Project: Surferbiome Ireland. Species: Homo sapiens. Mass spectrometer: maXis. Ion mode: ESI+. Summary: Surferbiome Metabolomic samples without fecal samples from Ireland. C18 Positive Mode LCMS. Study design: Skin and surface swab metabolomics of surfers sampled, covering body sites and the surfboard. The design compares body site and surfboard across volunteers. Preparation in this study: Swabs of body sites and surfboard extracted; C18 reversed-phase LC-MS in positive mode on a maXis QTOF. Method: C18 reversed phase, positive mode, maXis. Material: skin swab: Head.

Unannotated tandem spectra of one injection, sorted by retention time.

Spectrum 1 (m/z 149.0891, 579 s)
质荷比 | 相对强度
149.0894 | 100
133.1029 | 19
124.0427 | 13
105.0540 | 22
96.9442 | 22
91.0735 | 27
80.9609 | 30

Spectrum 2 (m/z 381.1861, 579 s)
质荷比 | 相对强度
379.2988 | 60
379.2511 | 71
363.3824 | 100
363.3388 | 50
336.3557 | 63
335.3419 | 55
311.0829 | 67
252.9404 | 48
248.2796 | 60
203.1639 | 53
198.1290 | 48
195.1656 | 50
167.0754 | 56
158.9963 | 54
133.1147 | 71
109.1212 | 60
88.0614 | 59
87.0624 | 57

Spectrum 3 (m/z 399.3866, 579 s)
质荷比 | 相对强度
399.3850 | 100
397.4152 | 13
397.3875 | 18
363.3388 | 16
359.3068 | 15
344.2993 | 14
343.2930 | 13
333.2367 | 15
331.2960 | 12
308.8254 | 13
285.9525 | 14
284.8778 | 15
267.2546 | 12
201.1712 | 12
177.0437 | 13
155.1073 | 17
152.0181 | 16
104.0926 | 14

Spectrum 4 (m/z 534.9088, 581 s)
质荷比 | 相对强度
532.3789 | 53
518.4747 | 37
447.3383 | 40
372.9782 | 36
337.1050 | 66
314.3194 | 45
307.1519 | 40
283.2913 | 38
282.2827 | 100
281.2902 | 38
257.2884 | 39
233.1725 | 55
227.1800 | 40
218.9228 | 44
218.0883 | 39
176.0690 | 44
141.1660 | 47
125.1279 | 36

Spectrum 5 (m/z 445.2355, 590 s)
质荷比 | 相对强度
445.2334 | 100
443.3318 | 50
425.9683 | 14
402.9521 | 12
399.2392 | 19
385.1804 | 13
358.2162 | 19
351.2005 | 15
333.1038 | 13
315.1042 | 14
289.1189 | 13
287.1046 | 14
263.1690 | 13
254.0556 | 14
242.9292 | 13
149.0594 | 18
125.0811 | 15
82.9895 | 17

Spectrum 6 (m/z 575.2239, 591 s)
质荷比 | 相对强度
437.1964 | 16
366.1346 | 21
365.1368 | 55
353.0917 | 16
338.1105 | 24
337.1057 | 100
336.3337 | 15
298.2756 | 24
275.1302 | 16
265.1473 | 14
262.1208 | 14
261.1135 | 42
233.0779 | 19
228.2074 | 14
227.2023 | 33
184.8995 | 16
140.0667 | 16
139.0663 | 14

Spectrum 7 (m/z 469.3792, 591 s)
质荷比 | 相对强度
469.3771 | 100
467.3807 | 25
432.2313 | 22
353.0843 | 20
341.1630 | 22
338.1626 | 19
337.1110 | 59
337.0851 | 25
334.1536 | 28
323.1556 | 24
294.2963 | 21
287.1770 | 38
261.1136 | 20
240.1550 | 26
206.8811 | 19
117.0938 | 20
104.9743 | 25
96.9233 | 22

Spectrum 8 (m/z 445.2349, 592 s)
质荷比 | 相对强度
445.2380 | 100
443.3352 | 57
385.1728 | 19
370.1924 | 16
329.1906 | 18
312.9428 | 19
277.0461 | 18
233.0798 | 33
226.9590 | 18
218.9185 | 17
216.9419 | 19
209.8770 | 17
200.9713 | 16
185.0078 | 16
183.0689 | 17
176.0644 | 17
107.0623 | 18
101.0686 | 17

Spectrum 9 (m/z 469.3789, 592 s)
质荷比 | 相对强度
469.3789 | 100
467.3744 | 23
449.8306 | 21
345.2435 | 20
337.1136 | 21
333.1952 | 20
288.1768 | 24
261.1045 | 30
250.2208 | 20
246.1591 | 20
242.2823 | 20
226.7563 | 24
217.0473 | 20
216.9254 | 27
215.1304 | 30
184.8943 | 23
180.9931 | 25
115.1105 | 18

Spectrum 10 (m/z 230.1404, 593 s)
质荷比 | 相对强度
230.1419 | 100
216.8188 | 21
213.1145 | 15
201.1036 | 20
189.1098 | 22
187.1226 | 23
173.0825 | 15
171.0851 | 19
149.0715 | 63
148.0876 | 21
144.1281 | 4
135.0243 | 21
107.0622 | 15
105.0336 | 26

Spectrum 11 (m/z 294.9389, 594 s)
质荷比 | 相对强度
293.1647 | 29
293.1254 | 37
279.1844 | 42
276.1467 | 36
259.1535 | 31
258.1816 | 23
250.1326 | 41
237.1149 | 24
226.9525 | 93
203.1610 | 42
190.0983 | 37
170.0959 | 39
168.0437 | 27
163.0742 | 29
158.9662 | 100
122.1000 | 25
103.1051 | 42
90.9770 | 58

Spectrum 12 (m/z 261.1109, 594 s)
质荷比 | 相对强度
261.1125 | 100
245.1497 | 6
227.1679 | 15
220.8062 | 9
219.1287 | 10
218.1363 | 5
207.1272 | 4
202.1143 | 5
190.1286 | 7
189.0912 | 8
175.1286 | 6
175.0944 | 2
165.9067 | 7
135.1422 | 7
104.9176 | 7
99.0425 | 7
90.9781 | 7

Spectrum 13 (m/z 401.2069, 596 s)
质荷比 | 相对强度
399.3723 | 23
399.3050 | 100
399.2590 | 27
399.1816 | 22
387.1368 | 23
386.1597 | 19
385.1759 | 17
360.1974 | 29
302.1430 | 8
278.1352 | 21
265.1382 | 32
255.1305 | 25
238.0798 | 23
222.0925 | 23
208.8886 | 25
124.9342 | 22
90.9779 | 24
86.0965 | 28

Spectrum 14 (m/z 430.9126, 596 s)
质荷比 | 相对强度
429.3509 | 7
429.3190 | 8
388.0918 | 7
365.1359 | 14
363.9231 | 7
362.9228 | 11
312.0707 | 8
294.9553 | 9
294.9381 | 13
242.9196 | 9
226.9517 | 100
224.0133 | 8
177.9728 | 7
174.0356 | 7
158.9901 | 7
158.9629 | 37
127.9990 | 9
90.9753 | 19

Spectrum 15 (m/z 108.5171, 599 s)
质荷比 | 相对强度
99.0027 | 8
98.0120 | 43
96.0133 | 25
95.9782 | 30
90.9471 | 67
88.0056 | 32
87.8706 | 16
87.0042 | 100
86.0052 | 39
83.0781 | 11
77.9998 | 34

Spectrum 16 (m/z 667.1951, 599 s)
质荷比 | 相对强度
648.9258 | 11
519.3155 | 12
464.8263 | 12
369.2473 | 11
354.0851 | 25
353.0789 | 100
337.1084 | 36
327.1947 | 13
326.2031 | 12
304.2161 | 15
237.1512 | 12
236.1727 | 11
194.1093 | 11
193.1081 | 12
179.1787 | 13
160.0294 | 11
157.1257 | 12
97.0307 | 12

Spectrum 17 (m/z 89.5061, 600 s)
质荷比 | 相对强度
87.0044 | 100
81.9388 | 13
79.0192 | 15
